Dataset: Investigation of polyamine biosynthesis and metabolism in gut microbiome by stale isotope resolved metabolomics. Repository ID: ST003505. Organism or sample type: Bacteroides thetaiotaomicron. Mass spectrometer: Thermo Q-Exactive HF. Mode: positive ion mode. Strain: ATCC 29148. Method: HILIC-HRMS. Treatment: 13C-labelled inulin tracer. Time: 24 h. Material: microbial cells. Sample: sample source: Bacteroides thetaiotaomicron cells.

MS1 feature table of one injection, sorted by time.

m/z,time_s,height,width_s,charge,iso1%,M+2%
426.202,131,2.8e5,11,-,-,-
428.214,131,2.8e5,8,-,-,-
474.256,131,2.7e5,5,-,-,-
522.257,131,2.6e5,6,-,-,-
441.235,131,2.6e5,7,-,-,-
312.167,131,2.6e5,12,-,-,-
312.192,131,2.4e5,8,-,-,-
545.274,131,2.2e5,11,-,-,-
514.288,131,2.2e5,7,-,-,-
471.221,131,2.1e5,7,-,-,-
488.272,131,2.1e5,5,-,-,-
700.352,131,2.0e5,7,-,-,-
556.274,131,2.0e5,6,-,-,-
260.161,131,2.7e6,8,-,-,-
272.161,131,2.1e6,8,1,14,-
343.198,131,2.1e6,7,1,18,-
366.214,131,2.0e6,7,1,17,-
288.192,131,1.8e6,8,1,15,-
188.128,131,1.8e6,12,1,12,59
316.187,131,1.4e6,7,1,14,-
451.219,131,1.4e6,7,1,28,-
302.196,131,1.3e6,8,1,18,-
332.182,131,1.2e6,7,-,-,-
421.208,131,1.2e6,8,1,31,-
290.171,131,1.0e6,8,1,22,-
348.177,131,1.0e6,7,-,-,-
472.241,131,1.0e6,8,-,-,-
444.246,131,1.0e6,7,1,17,-
475.223,131,9.9e5,7,-,-,-
282.135,131,9.1e5,9,2,32,-
539.319,131,9.0e5,8,-,-,-
300.156,131,8.7e5,7,-,-,-
359.193,131,8.4e5,7,-,-,-
304.133,131,6.9e5,7,-,-,-
340.198,131,6.6e5,7,-,-,-
387.224,131,6.0e5,8,-,-,-
400.220,131,5.7e5,8,-,-,-
346.198,131,5.4e5,7,-,-,-
397.208,131,5.2e5,8,-,-,-
471.257,131,5.0e5,8,-,-,-
497.272,131,4.9e5,7,-,-,-
239.139,131,4.6e5,82,-,-,-
330.203,131,4.5e5,8,-,-,-
331.161,131,4.5e5,7,-,-,-
405.199,131,3.9e5,7,-,-,-
525.267,131,3.8e5,8,-,-,-
501.268,131,3.7e5,7,-,-,-
183.113,131,3.7e5,7,-,-,-
389.240,131,3.6e5,7,-,-,-
575.282,131,3.6e5,7,-,-,-
288.156,131,3.5e5,10,-,-,-
447.245,131,3.4e5,7,-,-,-
358.161,131,3.4e5,8,-,-,-
381.187,131,3.2e5,10,-,-,-
431.213,131,3.1e5,5,-,-,-
403.219,131,3.1e5,8,-,-,-
379.207,131,3.1e5,9,-,-,-
412.219,131,2.9e5,8,-,-,-
358.198,131,2.8e5,8,-,-,-
356.193,131,2.7e5,8,-,-,-
458.225,131,2.7e5,8,-,-,-
587.265,131,2.7e5,8,-,-,-
435.224,131,2.6e5,5,-,-,-
395.203,131,2.5e5,7,-,-,-
432.210,131,2.5e5,7,-,-,-
440.214,131,2.5e5,9,-,-,-
462.219,131,2.4e5,7,-,-,-
543.279,131,2.4e5,5,-,-,-
385.208,131,2.4e5,7,-,-,-
397.221,131,2.4e5,7,-,-,-
499.215,131,2.4e5,8,-,-,-
472.204,131,2.3e5,7,-,-,-
267.145,131,2.2e5,11,-,-,-
350.172,131,2.2e5,6,-,-,-
511.288,131,2.2e5,6,-,-,-
275.161,131,2.2e5,3,-,-,-
374.229,131,2.2e5,7,-,-,-
293.161,131,2.1e5,2,-,-,-
232.118,131,2.1e5,18,-,-,-
399.224,131,2.0e5,6,-,-,-
401.240,131,2.0e5,8,-,-,-
291.156,131,2.0e5,3,-,-,-
446.262,131,1.9e5,8,-,-,-
217.155,132,2.7e6,7,1,11,-
233.150,132,2.6e6,8,1,15,-
269.161,132,2.0e6,8,1,16,-
304.150,132,1.6e6,8,-,-,-
344.182,132,1.6e6,9,-,-,-
318.166,132,1.3e6,8,1,12,18
345.213,132,1.3e6,7,-,-,-
414.235,132,1.1e6,8,1,22,-
330.166,132,1.1e6,7,-,-,-
375.188,132,1.1e6,8,1,38,-
317.182,132,1.0e6,7,-,-,-
332.658,132,9.3e5,8,2,51,-
277.118,132,9.2e5,7,-,-,-
302.171,132,9.0e5,8,-,-,-
347.192,132,8.3e5,7,-,-,-
274.176,132,7.7e5,7,-,-,-
372.188,132,7.5e5,8,-,-,-
276.156,132,7.3e5,8,-,-,-
249.127,132,7.2e5,8,-,-,-
359.229,132,7.0e5,9,-,-,-
303.167,132,7.0e5,8,-,-,-
261.091,132,6.8e5,8,-,-,-
237.124,132,6.6e5,7,-,-,-
378.203,132,6.0e5,8,-,-,-
491.251,132,6.0e5,7,-,-,-
428.250,132,5.6e5,7,-,-,-
304.187,132,5.6e5,7,-,-,-
294.145,132,5.6e5,8,-,-,-
351.176,132,5.5e5,8,-,-,-
508.253,132,5.4e5,7,-,-,-
563.262,132,5.2e5,8,-,-,-
504.263,132,5.2e5,9,2,68,-
375.224,132,5.0e5,9,-,-,-
389.203,132,4.9e5,7,-,-,-
417.234,132,4.9e5,7,-,-,-
281.161,132,4.9e5,7,-,-,-
374.689,132,4.8e5,8,-,-,-
373.208,132,4.8e5,8,-,-,-
369.188,132,4.4e5,7,-,-,-
442.266,132,4.4e5,8,-,-,-
231.134,132,4.3e5,7,-,-,-
554.295,132,4.2e5,8,-,-,-
511.252,132,4.2e5,7,-,-,-
604.298,132,4.1e5,8,-,-,-
314.171,132,4.1e5,8,-,-,-
318.203,132,4.0e5,8,-,-,-
300.192,132,3.8e5,7,-,-,-
174.113,132,3.7e5,10,-,-,-
248.132,132,3.7e5,11,-,-,-
326.208,132,3.6e5,8,-,-,-
542.258,132,3.6e5,8,-,-,-
612.300,132,3.4e5,8,-,-,-
433.266,132,3.4e5,8,-,-,-
345.176,132,3.4e5,8,-,-,-
398.203,132,3.3e5,10,-,-,-
86.097,132,3.3e5,8,-,-,-
280.129,132,3.2e5,8,-,-,-
455.227,132,3.1e5,9,-,-,-
413.203,132,3.1e5,8,-,-,-
201.124,132,3.0e5,14,-,-,-
446.225,132,3.0e5,9,-,-,-
524.246,132,2.8e5,5,-,-,-
402.235,132,2.7e5,8,-,-,-
472.276,132,2.7e5,6,-,-,-
550.252,132,2.7e5,7,-,-,-
340.187,132,2.6e5,8,-,-,-
470.262,132,2.6e5,7,-,-,-
328.187,132,2.6e5,8,-,-,-
333.176,132,2.5e5,7,-,-,-
553.263,132,2.4e5,6,-,-,-
457.243,132,2.4e5,4,-,-,-
391.208,132,2.3e5,6,-,-,-
342.177,132,2.2e5,11,-,-,-
582.325,132,2.2e5,7,-,-,-
302.135,132,2.1e5,13,-,-,-
392.183,132,2.1e5,6,-,-,-
522.220,132,2.1e5,4,-,-,-
543.241,132,2.1e5,5,-,-,-
295.166,132,2.1e5,8,-,-,-
314.208,132,1.9e5,10,-,-,-
256.176,132,1.9e5,5,-,-,-
301.151,133,1.4e6,9,-,-,-
255.145,133,1.3e6,10,1,16,18
247.112,133,1.1e6,8,1,19,-
455.211,133,9.6e5,8,1,21,-
334.161,133,9.1e5,8,-,-,-
328.139,133,7.6e5,10,-,-,-
469.241,133,7.2e5,8,-,-,-
245.150,133,6.8e5,9,-,-,-
274.140,133,6.7e5,11,-,-,-
326.183,133,6.6e5,9,-,-,-
315.166,133,6.2e5,8,-,-,-
320.182,133,5.7e5,8,-,-,-
373.172,133,5.6e5,7,-,-,-
116.071,133,5.2e5,11,-,-,-
414.199,133,4.8e5,8,-,-,-
238.108,133,4.8e5,8,-,-,-
401.203,133,4.8e5,6,-,-,-
221.096,133,4.8e5,8,-,-,-
488.234,133,4.8e5,8,-,-,-
331.197,133,4.7e5,8,-,-,-
355.162,133,4.6e5,8,-,-,-
393.224,133,4.2e5,7,-,-,-
527.284,133,3.8e5,8,-,-,-
262.140,133,3.8e5,11,-,-,-
544.773,133,3.5e5,11,-,-,-
326.171,133,3.5e5,7,-,-,-
556.310,133,3.4e5,8,-,-,-
570.290,133,3.4e5,9,-,-,-
440.251,133,3.4e5,7,-,-,-
289.151,133,3.3e5,8,-,-,-
362.192,133,3.2e5,10,-,-,-
525.340,133,3.0e5,9,-,-,-
430.194,133,3.0e5,8,-,-,-
384.188,133,2.9e5,8,-,-,-
402.198,133,2.8e5,7,-,-,-
279.101,133,2.7e5,7,-,-,-
568.273,133,2.7e5,7,-,-,-
388.183,133,2.5e5,8,-,-,-
394.198,133,2.5e5,8,-,-,-
433.229,133,2.2e5,7,-,-,-
445.193,133,2.2e5,7,-,-,-
120.081,133,2.2e5,3,-,-,-
197.092,133,2.2e5,11,-,-,-
469.205,133,2.1e5,7,-,-,-
319.162,133,2.1e5,8,-,-,-
417.198,133,2.1e5,5,-,-,-
371.157,133,2.0e5,5,-,-,-
488.252,133,2.0e5,5,-,-,-
216.123,133,1.9e5,7,-,-,-
212.103,133,1.8e6,13,1,10,-
223.108,133,9.2e5,9,-,-,-
204.123,133,8.0e5,8,-,-,-
253.119,133,5.6e5,7,-,-,-
361.172,133,5.2e5,9,-,-,-
267.134,133,4.6e5,7,-,-,-
270.145,133,4.5e5,8,-,-,-
259.129,133,3.5e5,12,-,-,-
263.174,133,3.3e5,8,-,-,-
390.198,133,2.6e5,5,-,-,-
239.149,133,2.4e5,10,-,-,-
143.118,133,2.3e5,7,-,-,-
251.106,133,2.3e5,5,-,-,-
372.176,133,2.2e5,9,-,-,-
358.172,133,2.1e5,12,-,-,-
473.239,133,2.1e5,7,-,-,-
192.069,133,2.1e5,8,-,-,-
227.103,134,2.5e6,8,1,12,-
190.108,134,1.5e6,12,-,-,-
232.129,134,1.1e6,10,-,-,-
132.102,134,5.6e5,9,-,-,-
290.135,134,4.8e5,10,-,-,-
576.304,134,3.8e5,10,2,57,-
207.080,134,3.3e5,8,-,-,-
261.164,134,3.3e5,8,-,-,-
306.167,134,3.1e5,8,-,-,-
209.092,134,2.7e5,12,-,-,-
258.145,134,2.6e5,10,-,-,-
167.082,134,2.3e5,16,-,-,-
284.124,134,2.3e5,8,-,-,-
201.087,134,2.4e6,10,1,10,-
294.155,134,2.0e6,11,-,-,-
286.140,134,1.4e6,12,1,12,-
205.119,134,1.3e6,10,-,-,-
216.143,134,1.2e6,9,-,-,-
279.134,134,9.2e5,12,-,-,-
343.162,134,7.0e5,10,-,-,-
220.118,134,5.9e5,11,-,-,-
158.081,134,5.0e5,13,-,-,-
239.114,134,4.9e5,13,-,-,-
295.129,134,4.8e5,8,-,-,-
316.151,134,4.7e5,8,-,-,-
227.139,134,4.5e5,15,-,-,-
281.113,134,4.4e5,9,-,-,-
213.087,134,4.4e5,11,-,-,-
293.114,134,3.6e5,8,-,-,-
242.114,134,3.4e5,13,-,-,-
347.156,134,3.4e5,10,-,-,-
234.134,134,3.0e5,11,-,-,-
272.124,134,3.0e5,12,-,-,-
306.145,134,2.9e5,10,-,-,-
225.124,134,2.1e5,12,-,-,-
532.773,134,2.1e5,10,-,-,-
157.097,134,2.0e5,16,-,-,-
387.191,135,2.9e5,23,-,-,-
185.098,135,2.9e5,8,-,-,-
276.145,135,2.7e5,11,-,-,-
312.111,135,2.5e5,10,-,-,-
195.123,135,2.4e5,17,-,-,-
218.103,135,2.4e5,6,-,-,-
305.154,135,2.3e5,7,-,-,-
233.186,135,2.0e5,6,-,-,-
376.172,135,1.9e5,7,-,-,-
228.117,136,3.2e5,17,-,-,-
223.625,136,3.0e5,11,-,-,-
446.243,136,2.2e5,10,-,-,-
231.098,137,8.2e5,12,-,-,-
258.109,137,7.3e5,11,-,-,-
192.106,137,3.5e5,11,-,-,-
129.102,137,2.4e5,12,-,-,-
269.125,137,2.4e5,10,-,-,-
320.145,137,2.0e5,10,-,-,-
253.130,138,5.6e5,17,-,-,-
231.117,138,5.0e5,12,-,-,-
243.098,138,4.3e5,11,-,-,-
172.006,138,2.0e5,8,-,-,-
162.076,139,1.5e6,11,-,-,-
284.135,139,4.5e5,11,-,-,-
276.119,139,3.4e5,10,-,-,-
146.081,139,3.3e5,16,-,-,-
229.064,139,3.0e5,11,-,-,-
214.635,139,2.4e5,5,-,-,-
227.114,139,2.0e6,14,-,-,-
191.103,139,1.3e6,11,-,-,-
144.066,139,1.3e6,10,-,-,-
217.082,139,1.0e6,13,-,-,-
198.088,139,7.0e5,14,-,-,-
248.124,139,6.9e5,13,-,-,-
260.124,139,6.9e5,15,-,-,-
211.108,139,4.7e5,16,-,-,-
221.113,139,4.3e5,9,-,-,-
128.071,139,3.1e5,26,-,-,-
225.098,139,3.1e5,10,-,-,-
160.097,139,2.6e5,16,-,-,-
120.066,139,2.4e5,10,-,-,-
226.119,139,2.2e5,21,-,-,-
102.055,139,2.1e5,12,-,-,-
194.085,140,1.9e6,25,-,-,-
124.040,140,1.2e6,9,-,-,-
280.139,140,9.8e5,12,-,-,-
228.098,140,7.9e5,10,-,-,-
267.109,140,7.5e5,12,-,-,-
233.113,140,7.1e5,15,-,-,-
259.093,140,6.9e5,12,-,-,-
262.119,140,6.7e5,13,-,-,-
218.114,140,6.7e5,12,-,-,-
168.077,140,6.0e5,11,-,-,-
186.088,140,4.9e5,11,-,-,-
189.087,140,4.3e5,40,-,-,-
132.066,140,4.2e5,12,-,-,-
114.055,140,3.3e5,10,-,-,-
171.077,140,3.0e5,14,-,-,-
192.087,140,3.0e5,11,-,-,-
255.109,140,2.9e5,14,-,-,-
90.056,140,2.7e5,45,-,-,-
172.116,140,2.6e5,27,-,-,-
318.218,140,2.5e5,14,-,-,-
228.135,140,2.4e5,13,-,-,-
200.111,140,2.2e5,10,-,-,-
242.150,140,1.9e5,10,-,-,-
468.388,140,1.9e5,15,-,-,-
60.056,140,2.7e5,13,-,-,-
105.074,140,2.6e5,24,-,-,-
216.098,140,2.1e5,13,-,-,-
74.061,140,2.0e5,22,-,-,-
159.077,141,4.4e5,17,-,-,-
171.113,142,2.4e6,28,-,-,-
177.087,142,1.0e6,19,-,-,-
84.045,142,4.6e5,15,-,-,-
304.872,142,3.2e5,13,-,-,-
172.061,142,2.1e5,15,-,-,-
183.074,142,2.1e5,8,-,-,-
192.160,142,2.0e5,8,-,-,-
195.088,142,1.9e5,22,-,-,-
230.048,142,1.3e6,11,1,13,-
467.385,142,6.0e5,13,-,-,-
134.027,142,4.4e5,11,-,-,-
106.087,142,2.5e5,23,-,-,-
421.317,142,2.3e5,29,-,-,-
610.184,143,2.0e5,13,-,-,-
124.087,144,2.9e5,14,-,-,-
89.072,144,2.2e5,19,-,-,-
141.114,144,2.0e5,14,-,-,-
113.108,144,3.0e5,17,-,-,-
243.109,145,3.1e5,15,-,-,-
173.092,146,1.2e6,22,-,-,-
194.118,146,5.1e5,35,-,-,-
147.077,147,1.8e6,22,-,-,-
404.374,147,8.7e5,28,-,-,-
175.072,147,4.7e5,19,-,-,-
234.077,148,5.0e5,25,-,-,-
207.098,148,2.9e5,19,-,-,-
74.097,149,5.6e5,36,-,-,-
213.123,149,4.8e5,61,-,-,-
130.159,150,1.2e6,93,-,-,-
294.861,150,4.7e5,27,-,-,-
349.314,150,4.5e5,56,-,-,-
141.066,150,2.4e5,17,-,-,-
85.077,150,2.3e5,21,-,-,-
224.128,152,1.2e6,41,-,-,-
203.103,152,6.8e5,27,-,-,-
363.206,152,4.7e5,40,-,-,-
119.090,152,3.4e5,40,-,-,-
204.098,152,3.0e5,22,-,-,-
260.197,152,2.8e5,31,-,-,-
290.591,152,2.0e5,5,-,-,-
59.061,153,2.0e6,17,-,-,-
98.072,153,4.8e5,39,-,-,-
184.072,153,3.2e5,20,-,-,-
222.113,153,4.0e5,31,-,-,-
325.221,153,2.8e5,39,-,-,-
399.395,153,2.3e5,55,-,-,-
164.136,153,2.0e5,10,-,-,-
396.395,154,9.1e5,60,-,-,-
169.058,154,2.5e5,25,-,-,-
245.113,155,1.0e6,32,-,-,-
377.346,155,7.5e5,48,-,-,-
219.098,155,6.4e5,35,-,-,-
441.404,155,5.9e5,60,1,37,-
329.353,155,5.6e5,29,-,-,-
436.342,155,2.0e5,12,-,-,-
326.325,155,2.0e5,10,-,-,-
148.097,155,2.7e5,26,-,-,-
405.377,155,2.4e5,23,-,-,-
379.369,155,2.2e5,37,-,-,-
87.092,156,2.9e5,22,-,-,-
59.061,157,2.0e6,34,-,-,-
